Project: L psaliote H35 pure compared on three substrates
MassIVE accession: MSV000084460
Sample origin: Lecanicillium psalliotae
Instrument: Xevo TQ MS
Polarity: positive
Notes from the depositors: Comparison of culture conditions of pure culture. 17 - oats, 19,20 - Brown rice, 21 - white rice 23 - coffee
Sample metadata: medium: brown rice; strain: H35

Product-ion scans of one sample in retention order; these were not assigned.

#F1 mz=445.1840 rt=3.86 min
-----
234.1113   31
342.1690   74
384.1773   56
386.1597   1000
387.1613   192
388.1653   32
403.1865   977
404.1878   268
410.1627   31
428.1701   102
-----

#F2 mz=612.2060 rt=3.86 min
-----
135.0459   50
154.0855   121
180.0669   70
201.0172   102
203.0322   61
231.0618   37
262.1043   66
288.1242   76
351.0445   38
407.0518   36
425.0505   42
435.0641   37
453.0841   100
454.0838   38
471.0944   37
481.0742   254
482.0833   73
499.0873   1000
500.0914   193
501.1017   47
566.1651   41
594.1607   69
-----

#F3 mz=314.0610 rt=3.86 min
-----
175.0396   1000
209.0637   216
227.0432   145
257.0941   144
269.1306   164
270.1089   339
271.0929   449
272.0969   220
273.0793   259
276.1210   178
286.1024   147
287.0841   221
295.1045   171
296.0939   286
297.0660   229
297.1050   232
297.2227   171
298.0688   130
298.1074   173
298.1569   345
299.0922   158
300.0641   209
-----

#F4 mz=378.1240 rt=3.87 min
-----
236.0926   55
247.0588   51
264.0843   1000
265.0883   145
317.1363   30
335.1472   79
336.1289   45
359.1268   33
360.1235   83
360.1445   178
361.1336   65
361.1554   32
362.1542   32
-----

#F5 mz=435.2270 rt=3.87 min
-----
154.0856   290
180.0634   171
216.1030   413
244.1125   206
257.1168   381
296.0214   300
306.1129   303
306.1979   179
314.1085   230
323.0724   356
324.0956   216
339.0872   194
362.0352   173
375.1524   170
408.0393   1000
417.2350   471
418.1126   244
418.1644   279
419.0854   172
419.1850   171
420.1439   181
420.1691   179
-----

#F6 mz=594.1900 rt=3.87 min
-----
109.0629   120
120.0811   101
154.0861   236
229.0509   139
231.0677   113
257.0437   140
259.0618   103
285.0364   107
287.0511   101
325.0646   141
351.0878   104
353.0692   142
354.1308   129
372.1448   116
395.0809   104
409.0627   104
453.0870   100
481.0764   1000
482.0775   289
483.0907   160
504.1331   110
576.1548   115
-----

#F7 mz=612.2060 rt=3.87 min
-----
154.0857   50
201.0173   83
203.0333   31
405.1149   31
453.0819   71
463.0654   37
471.0903   41
481.0763   204
482.0768   59
499.0878   1000
500.0906   277
501.0921   61
594.1586   41
-----

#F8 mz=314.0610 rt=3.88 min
-----
91.0505   443
133.1022   437
178.1197   611
211.1537   389
212.0709   292
221.1272   360
225.0779   331
238.1435   1000
241.0836   370
255.0622   343
270.1003   329
270.1688   296
271.0585   301
272.1349   358
295.0681   770
295.0861   772
295.2063   605
296.0630   573
296.1023   336
297.0723   933
298.0813   317
299.0502   295
-----

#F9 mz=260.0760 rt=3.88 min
-----
83.0491   142
138.0547   265
154.0861   516
171.0833   136
174.1082   130
180.0643   1000
181.0664   187
186.0699   169
204.1245   236
213.0921   209
215.0729   147
234.1202   123
235.0529   131
241.0505   123
242.0449   171
242.1217   188
243.0269   143
243.0689   251
243.1138   164
244.0637   160
244.0948   212
245.0484   190
-----

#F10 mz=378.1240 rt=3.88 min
-----
180.0663   252
182.0642   163
208.0096   180
236.0914   397
247.0593   258
263.0532   158
264.0836   1000
265.0836   192
286.1227   175
314.0983   241
323.1031   163
346.1291   301
359.0695   289
359.1238   197
359.1557   180
360.1433   378
361.1247   174
361.1467   297
362.0795   176
362.1151   427
362.1576   437
378.1210   315
-----

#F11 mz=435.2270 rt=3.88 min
-----
216.1060   345
243.0693   324
243.1076   211
257.0796   509
257.1171   306
258.1167   231
296.0221   266
321.0830   231
323.0913   659
324.0926   352
324.1117   233
325.1094   385
364.2311   510
390.1340   232
390.2086   213
393.1663   215
399.2278   415
408.0364   1000
417.2363   883
418.2373   277
419.1812   204
420.1927   331
-----

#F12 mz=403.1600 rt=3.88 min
-----
70.0641   182
86.0957   37
120.0810   124
183.1497   70
194.1176   335
195.1212   33
211.1419   36
291.1706   1000
292.1730   175
293.1708   32
372.0696   49
386.1566   35
-----

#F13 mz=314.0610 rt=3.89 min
-----
178.1214   250
196.1349   270
214.1408   304
217.0531   229
220.1319   526
228.1597   240
238.1431   431
252.1578   203
256.0724   220
256.1523   216
260.1005   231
267.0709   207
269.0984   222
271.0923   177
295.0742   1000
296.0592   224
297.0701   369
297.1079   207
298.0823   177
299.0615   248
299.1832   206
314.0651   225
-----

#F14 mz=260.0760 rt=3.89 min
-----
137.0522   125
138.0545   141
154.0861   1000
163.0706   153
180.0652   883
181.0690   127
184.0881   205
202.0517   145
204.1262   348
213.0887   229
214.0556   169
216.1067   173
228.0777   262
235.0565   173
241.0505   239
241.0847   416
242.0834   154
242.0968   250
242.1117   248
243.1153   156
244.0914   214
244.1310   349
-----

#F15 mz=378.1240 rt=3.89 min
-----
180.0625   318
180.1018   275
236.0922   269
244.0338   326
245.1391   251
264.0807   444
315.1384   392
331.1327   323
334.1365   238
335.0898   465
341.0760   251
351.0908   406
352.1573   237
353.1409   239
359.1239   480
360.1423   456
361.1198   324
361.1377   1000
362.1040   255
362.1410   491
362.1621   285
363.0550   248
-----

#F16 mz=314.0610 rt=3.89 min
-----
95.0947   276
161.0607   302
178.0471   320
196.1314   405
201.0553   337
220.1293   274
238.1435   563
243.0540   303
252.1593   290
256.0730   338
269.0809   506
276.0786   357
288.0515   463
295.0646   469
295.0833   275
296.0609   808
296.1001   442
297.0620   270
297.0769   1000
298.0731   292
299.0868   351
301.0060   287
-----

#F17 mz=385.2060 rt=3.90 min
-----
86.0951   84
95.0495   60
136.0629   89
152.0707   61
180.1342   179
180.1453   70
190.1226   329
208.1337   1000
209.1343   115
210.1463   145
226.1435   217
254.1420   59
275.2112   101
293.2205   68
303.2068   214
321.2179   78
339.2261   515
340.2325   115
349.2119   587
350.2158   179
367.2227   656
368.2317   123
-----

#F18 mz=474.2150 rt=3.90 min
-----
135.0438   115
237.1118   138
258.1339   190
259.1385   151
287.1381   477
288.1425   450
289.1460   80
327.1347   254
333.1439   131
343.1244   128
353.1123   163
359.1241   90
360.1245   386
361.1375   1000
362.1429   237
371.1230   135
411.2102   170
412.2182   131
437.1862   170
438.2022   203
455.2010   133
456.2112   201
-----

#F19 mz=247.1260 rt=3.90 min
-----
135.0887   180
138.0556   176
140.0695   187
150.0526   175
154.0854   193
159.0444   223
166.0518   349
176.0967   215
192.1001   220
203.0615   232
203.1060   180
203.1399   172
204.0681   247
207.0151   165
207.0612   240
218.1155   176
228.1056   186
230.0453   164
230.0831   258
231.0876   1000
232.0825   223
232.1011   214
-----

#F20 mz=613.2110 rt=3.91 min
-----
135.0441   36
154.0858   89
201.0165   76
203.0347   37
229.0506   44
231.0635   51
259.0564   41
397.0868   38
439.0659   33
453.0846   73
463.0641   53
471.0835   36
481.0758   235
482.0807   81
483.0857   39
492.1192   36
499.0867   1000
500.0896   423
501.0986   104
594.1503   43
595.1653   65
596.1905   45
-----

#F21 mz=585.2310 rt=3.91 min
-----
86.0972   48
154.0865   88
210.1259   52
244.0928   61
288.1148   61
294.0713   65
296.0919   47
314.1053   52
326.0980   49
349.0716   54
354.0977   161
382.0922   137
384.1058   53
405.1958   83
421.1968   129
475.0675   49
491.1479   76
517.1879   53
525.1990   89
553.1835   1000
554.1802   217
555.1846   105
-----

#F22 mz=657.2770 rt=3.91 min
-----
135.0454   139
154.0844   294
180.0702   148
262.1050   242
427.0962   129
468.1298   129
484.1035   578
484.1299   149
485.1092   271
486.1601   131
511.0868   540
610.1599   262
621.2071   178
624.1721   133
628.1640   401
638.2432   171
639.2166   780
639.2540   181
640.2272   396
641.2160   185
641.2612   129
657.2690   1000
-----

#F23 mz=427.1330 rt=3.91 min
-----
193.0519   214
205.0515   247
250.1073   1000
255.0669   147
270.0731   724
276.0829   154
288.1237   289
313.0717   209
351.0905   140
353.1495   209
365.1476   503
381.0854   145
381.1444   227
382.1443   162
387.1194   176
398.0875   146
408.1414   175
409.1384   684
410.1233   152
410.1548   187
411.1073   140
412.1328   145
-----

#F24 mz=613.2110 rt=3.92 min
-----
109.0562   88
135.0423   138
154.0847   183
180.0677   214
201.0167   154
222.0805   98
257.0448   163
262.1078   113
288.1144   117
343.0801   89
370.0706   82
426.0753   128
432.1935   94
453.0835   127
481.0774   333
482.0809   152
483.0927   93
499.0848   1000
499.1328   88
500.0887   569
501.0950   156
595.2318   112
-----

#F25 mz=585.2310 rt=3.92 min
-----
86.0960   670
154.0876   963
241.0864   481
252.0807   617
295.1307   564
308.0906   444
382.0915   649
407.0822   549
429.0783   583
473.1568   1000
506.1511   474
553.1460   507
553.1749   968
553.1972   617
554.1895   815
567.2250   470
568.1888   482
568.2390   506
569.2765   415
570.1460   513
570.1685   422
585.2320   729
-----

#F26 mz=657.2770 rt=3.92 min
-----
135.0440   248
154.0849   616
180.0716   151
182.0805   207
191.0728   113
233.0820   123
262.1048   290
288.1204   126
325.1074   123
382.1034   151
479.2238   268
484.0937   150
484.1096   204
545.1888   138
596.2285   123
621.1993   127
638.2650   153
639.2143   1000
639.2817   353
640.2208   314
641.2372   162
641.2764   117
-----

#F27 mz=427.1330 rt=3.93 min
-----
109.0645   667
124.0373   488
150.0596   576
154.0844   508
166.0481   675
203.0701   1000
208.0947   545
242.1300   496
271.0903   532
276.0742   521
277.0688   509
288.1251   497
300.1270   709
313.0595   615
315.0917   577
316.0775   710
384.1009   518
384.1533   633
398.1587   497
409.1550   587
412.1097   569
412.1367   625
-----

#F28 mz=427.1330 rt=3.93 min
-----
109.0645   581
180.0650   536
181.0492   568
194.1590   540
203.0448   564
205.0459   1000
215.0656   465
250.1082   987
255.0638   488
257.0836   501
263.0514   743
270.0757   528
271.0550   633
288.1245   607
316.0845   950
317.0564   503
324.0786   528
331.0805   761
365.1470   611
370.1175   491
412.0778   489
412.1438   477
-----

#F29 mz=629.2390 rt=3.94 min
-----
257.1853   93
351.0728   111
362.0656   88
365.0870   111
390.0595   92
392.0761   178
394.0920   184
422.0870   1000
423.0904   257
424.1016   185
465.0931   66
480.0937   78
497.1170   163
498.1223   69
529.1405   92
547.1325   126
561.1505   106
579.1605   700
580.1624   241
597.1714   206
598.1785   86
611.1899   205
-----

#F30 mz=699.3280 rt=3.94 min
-----
86.0960   877
109.0294   966
109.0650   498
135.0490   535
154.0864   541
166.0507   414
166.0899   390
180.0643   429
262.1083   797
288.1235   692
410.1708   394
421.2772   437
436.1347   734
453.1674   390
454.1459   411
471.1687   582
472.1585   518
534.3625   565
586.3563   722
681.2449   1000
681.2908   511
683.2090   646
-----

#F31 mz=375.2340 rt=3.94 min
-----
190.1082   357
209.0652   86
247.0583   80
247.1781   102
260.1885   305
261.1962   312
264.0874   356
273.1258   126
292.1359   91
303.2097   113
304.1748   283
331.1342   131
357.1036   86
359.1248   1000
359.2278   117
360.0859   86
360.1183   124
360.1504   277
360.2408   255
361.1399   279
361.1763   181
361.2366   87
-----

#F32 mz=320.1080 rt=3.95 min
-----
95.0498   48
119.0723   66
120.0806   204
121.0649   34
139.0632   68
180.1010   57
196.1123   30
214.1223   327
215.1259   50
224.1072   32
242.1174   217
243.1201   36
260.1285   48
274.1440   1000
275.1478   165
277.1368   34
302.1376   113
-----

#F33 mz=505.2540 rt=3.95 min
-----
109.0630   245
120.0813   373
135.0464   289
154.0857   373
162.0496   201
180.0638   261
200.1301   959
201.0201   228
201.1316   287
226.1445   390
233.1609   303
236.0872   214
262.1070   332
288.1190   403
326.1971   239
352.1636   199
409.1366   210
463.1346   183
465.1140   240
487.2467   337
489.2678   198
505.2542   1000
-----

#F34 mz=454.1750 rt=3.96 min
-----
154.0864   548
180.0661   627
219.1064   438
257.1244   402
259.0948   450
261.1531   334
273.1243   573
285.1122   436
287.1391   756
299.0911   337
299.1377   329
300.1133   322
313.1144   329
341.1137   602
342.1121   407
343.0811   482
343.1192   387
393.1145   560
420.1679   333
421.1112   403
436.1839   1000
437.0901   342
-----

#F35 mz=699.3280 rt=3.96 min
-----
86.0956   651
109.0277   887
109.0642   468
130.0671   336
135.0422   1000
153.0584   363
166.0530   388
222.0695   407
237.1139   432
262.1044   569
288.1223   734
300.0880   366
319.1151   395
360.1894   417
410.1564   357
436.1368   376
454.1668   562
471.1700   602
489.1765   355
586.3604   389
684.2714   337
699.3310   338
-----

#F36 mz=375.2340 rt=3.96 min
-----
86.0919   124
109.0298   108
202.1083   124
246.1667   109
261.1929   132
264.0852   204
288.1494   102
304.1767   91
313.1550   196
324.2159   118
328.1150   90
331.1363   87
337.0597   91
342.1264   96
358.1385   87
359.1214   544
359.1597   1000
359.2307   103
360.1417   476
360.2416   163
361.1373   190
361.1833   93
-----

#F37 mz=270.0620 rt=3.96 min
-----
140.0733   138
200.0693   121
200.1109   174
212.0478   109
214.0598   110
214.1248   512
215.0594   112
225.0864   128
227.0660   131
227.0951   115
227.1144   164
228.0680   203
228.1015   295
232.0932   148
241.0786   129
242.1198   850
243.1151   191
251.1257   127
252.1044   167
253.0882   125
255.0676   1000
255.1068   143
-----

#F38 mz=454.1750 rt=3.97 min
-----
135.0448   512
154.0827   475
207.0674   551
217.0794   503
241.0876   622
248.0890   927
257.1191   922
259.0954   540
275.1295   479
283.1017   532
285.0896   693
285.1107   715
287.1413   740
299.0856   955
303.0875   492
341.1017   818
343.0804   543
393.1652   882
436.1473   668
436.1755   1000
438.1934   533
440.1393   532
-----

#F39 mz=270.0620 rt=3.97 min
-----
137.0602   109
175.0378   138
200.0722   140
212.0759   153
214.0526   110
214.1208   188
215.0562   118
224.1089   130
225.0905   276
227.0915   121
227.1081   405
228.0668   370
228.1072   220
237.0751   115
242.1155   1000
243.0652   110
243.1251   166
252.1014   280
253.0903   148
255.0635   489
255.0891   297
259.1159   124
-----

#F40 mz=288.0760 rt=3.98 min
-----
109.0642   133
135.0420   100
136.0767   94
137.0589   68
154.0854   157
164.0702   264
175.0374   140
180.0647   143
192.0674   70
199.1107   67
220.0973   102
227.1069   509
228.1046   114
233.0679   381
233.1269   66
242.1170   141
243.1000   102
244.1321   1000
245.1352   150
246.1135   182
260.1261   314
270.1120   247
-----

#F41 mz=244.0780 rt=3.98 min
-----
121.0882   136
138.0536   185
161.0594   174
174.0575   126
188.0721   228
189.0777   368
190.0782   136
199.1069   193
202.0900   240
204.0666   135
209.1034   106
212.0826   298
218.1150   148
220.1020   106
225.0890   137
227.1055   1000
228.0685   114
228.1068   315
229.1107   345
231.0881   349
231.1490   509
244.0760   111
-----

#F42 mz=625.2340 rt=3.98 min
-----
140.0713   422
166.0494   760
355.0835   429
390.0562   309
394.0900   474
397.0920   831
422.0865   1000
423.0611   281
423.0846   644
447.1394   255
458.1465   285
463.0580   792
467.0414   354
491.0412   309
509.0490   614
510.0445   261
513.1162   374
562.1383   640
571.1967   399
593.1794   853
594.1796   374
595.1832   377
-----

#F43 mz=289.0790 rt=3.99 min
-----
109.0639   184
135.0427   146
137.0598   116
154.0855   243
164.0712   233
175.0394   131
180.0659   317
181.0658   163
192.0627   104
227.1060   289
228.1018   165
233.0680   352
233.1279   178
242.1160   221
243.0942   130
244.1326   1000
245.1113   100
245.1329   141
246.1117   272
260.1274   350
270.1139   268
271.1070   135
-----

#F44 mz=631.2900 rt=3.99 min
-----
135.0440   64
154.0872   110
180.0641   72
218.1198   90
264.1632   60
278.1012   56
280.1568   81
395.1219   140
423.1170   118
427.1489   271
455.1429   437
456.1517   117
485.1852   84
487.1701   1000
488.1733   389
489.1708   171
598.2097   74
599.2106   70
613.2316   180
614.2025   55
614.2418   172
631.2930   242
-----

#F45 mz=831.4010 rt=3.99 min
-----
109.0240   41
109.0620   71
135.0432   75
140.0690   94
153.0535   61
154.0843   95
166.0489   50
180.0650   108
191.0700   96
248.0891   50
262.1068   171
274.1044   74
280.1158   48
288.1158   88
310.2373   1000
311.2314   80
311.2480   107
420.1388   39
478.1372   44
521.1386   37
813.3017   71
816.3199   46
-----

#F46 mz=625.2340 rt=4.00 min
-----
135.0412   262
262.1088   225
395.0804   252
397.0970   223
409.0407   301
422.0851   340
423.0766   367
439.0426   275
463.0610   232
467.0451   440
468.0378   387
491.0385   199
509.0571   1000
510.0512   275
566.1075   207
584.1209   202
592.1383   255
596.1606   362
597.2117   329
608.1305   239
608.1807   247
609.2012   229
-----

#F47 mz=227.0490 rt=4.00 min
-----
70.0681   122
94.0389   116
138.0538   1000
155.0607   113
157.0663   180
168.0889   123
184.0879   224
184.1108   122
185.0582   185
185.0780   160
187.1033   132
188.0711   128
199.0608   140
199.0753   162
201.0524   112
208.0977   293
209.0968   122
211.0499   654
211.1017   403
212.0531   359
212.0761   304
212.1119   213
-----

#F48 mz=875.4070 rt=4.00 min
-----
109.0624   324
135.0467   341
140.0718   335
151.0442   236
154.0850   243
166.0451   480
180.0659   478
222.0793   249
248.0916   465
262.1076   363
274.1048   452
288.1191   601
310.2399   1000
311.2428   404
326.0840   250
474.1515   214
495.1624   286
583.2067   257
686.2092   234
746.2766   207
758.2302   238
859.2758   213
-----

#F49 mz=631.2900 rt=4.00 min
-----
109.0666   107
135.0439   121
154.0926   162
180.0657   218
288.1219   144
395.1220   191
404.1367   112
427.1498   284
455.1426   388
459.1418   141
487.1694   818
488.1698   244
503.1460   107
581.1755   220
582.1755   146
589.2011   114
599.1956   1000
613.2021   185
613.2415   158
614.2135   138
615.2325   113
617.2086   999
-----

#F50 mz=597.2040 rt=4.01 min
-----
135.0437   191
140.0698   242
154.0868   186
159.0655   277
166.0516   216
182.1108   160
182.1198   365
203.1838   147
216.1217   548
274.1100   196
325.0707   301
329.1063   148
383.2180   1000
384.2177   185
411.0703   288
424.1320   161
498.0991   284
554.2183   144
568.1555   171
581.1545   144
582.1614   268
597.2119   240
-----

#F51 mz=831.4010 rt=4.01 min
-----
109.0644   348
135.0428   361
140.0669   348
154.0876   839
166.0515   579
167.0685   550
208.0601   345
248.0928   1000
262.0942   368
263.1029   329
288.1136   483
310.2406   778
342.1293   420
345.3618   332
416.1452   337
461.2058   335
490.2202   401
550.1642   635
588.1310   406
592.1812   551
657.2128   323
715.2123   370
-----

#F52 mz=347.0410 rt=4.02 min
-----
229.1026   71
263.9955   112
286.0475   291
303.0524   72
305.0271   77
319.0491   81
321.0574   94
331.0446   1000
332.0514   565
-----

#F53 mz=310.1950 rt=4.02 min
-----
91.0547   63
103.0436   32
119.0868   35
133.1001   134
147.1165   39
161.1312   46
189.1634   174
190.1689   40
217.1561   47
227.0535   36
250.2139   149
253.1196   35
260.2041   79
269.0666   37
272.0981   31
278.2108   1000
279.2120   191
283.0575   36
283.0980   62
291.1429   79
293.0872   95
295.0962   32
-----

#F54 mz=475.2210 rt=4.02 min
-----
70.0664   144
120.0811   239
174.0916   149
193.0836   156
216.1019   463
217.1295   145
233.1278   281
256.1466   135
287.1377   378
305.1455   254
330.1781   805
331.1869   186
333.1415   128
343.1389   117
353.1114   130
361.1375   1000
362.1330   142
371.1214   297
372.1314   130
438.2025   121
456.2115   194
475.2259   439
-----

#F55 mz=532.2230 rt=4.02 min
-----
85.0615   191
135.0433   853
137.0579   327
154.0879   328
159.0427   203
166.0521   227
180.0709   317
182.0843   194
193.0567   260
230.1018   325
262.1071   1000
288.1209   642
297.1335   217
308.0894   186
317.0946   268
322.0855   186
367.0847   190
435.0715   303
514.1564   197
515.2083   405
517.2110   402
532.2210   703
-----

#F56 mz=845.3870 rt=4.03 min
-----
109.0660   136
135.0441   121
140.0706   449
166.0493   166
262.1058   139
316.1112   166
350.0944   165
361.0975   125
394.1489   125
419.1147   192
447.1036   216
487.1413   173
505.1517   151
592.2164   147
634.1675   127
652.1783   340
653.1819   164
670.1910   1000
671.1919   414
672.2032   215
732.2331   167
829.2631   133
-----

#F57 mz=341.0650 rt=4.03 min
-----
154.0918   172
227.0736   122
256.1379   136
257.0776   132
269.0834   121
281.0760   171
282.1051   136
284.0938   116
297.0757   568
298.0811   1000
299.0882   489
312.0611   130
313.1042   131
322.0737   118
323.0594   119
323.0887   265
325.0729   273
325.0922   219
325.1122   380
326.1115   155
327.0656   254
341.0638   337
-----

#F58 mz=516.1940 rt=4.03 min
-----
107.0515   214
109.0663   312
135.0443   873
154.0851   344
166.0497   285
175.0265   258
180.0651   252
193.0857   198
216.0990   398
237.0879   245
260.0987   221
262.1073   401
288.1211   1000
320.1465   424
346.1304   326
440.1642   189
480.1686   197
497.1870   192
498.1784   244
499.0831   305
499.2048   249
500.1857   288
-----

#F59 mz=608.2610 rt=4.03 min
-----
140.0672   277
154.0844   743
180.0632   402
262.1062   325
303.0685   388
304.1536   239
311.0985   374
344.9841   317
351.0788   302
368.0714   272
370.1131   245
428.1403   298
431.2349   427
433.0887   361
437.0959   399
453.0844   236
475.2398   258
494.1624   695
499.0889   1000
544.1547   428
590.1914   253
591.2200   313
-----

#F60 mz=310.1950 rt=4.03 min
-----
136.0607   1000
147.0440   183
161.0614   162
210.0771   149
237.0900   180
249.1577   213
265.0825   220
265.1450   156
266.0821   228
267.0995   215
278.2141   568
279.2166   181
282.0755   151
283.0522   163
292.1163   177
292.1485   152
293.1888   306
294.0451   184
294.1234   166
294.2437   236
295.0542   222
310.1940   473
-----

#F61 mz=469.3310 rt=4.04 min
-----
257.1273   250
258.1355   225
272.1488   89
273.1196   82
275.1380   157
287.1381   1000
288.1380   109
301.1182   138
321.2194   162
331.1274   106
339.1709   76
341.1112   164
351.1722   149
359.1239   930
360.1267   102
381.1817   169
393.1836   81
410.2056   295
436.1878   377
438.2051   265
454.1956   230
455.1991   81
-----

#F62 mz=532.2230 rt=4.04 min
-----
83.0507   202
85.0636   255
109.0649   212
135.0455   402
137.0607   223
154.0855   307
155.0689   211
180.0657   455
195.0636   139
207.0677   135
262.1075   1000
263.1070   138
288.1244   682
306.1295   129
309.0782   128
321.1344   255
351.0886   165
353.1583   134
377.0666   119
514.1866   168
517.2184   252
532.2181   596
-----

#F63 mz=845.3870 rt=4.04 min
-----
81.0324   513
109.0647   682
135.0433   921
175.0364   447
199.1825   618
257.0874   441
262.1082   861
266.0004   490
277.1082   449
285.1258   422
288.1265   915
357.1243   464
417.0836   439
506.1592   426
515.1770   451
553.1601   442
554.1869   521
566.1802   424
654.2149   458
670.1902   945
732.2397   1000
827.2994   499
-----
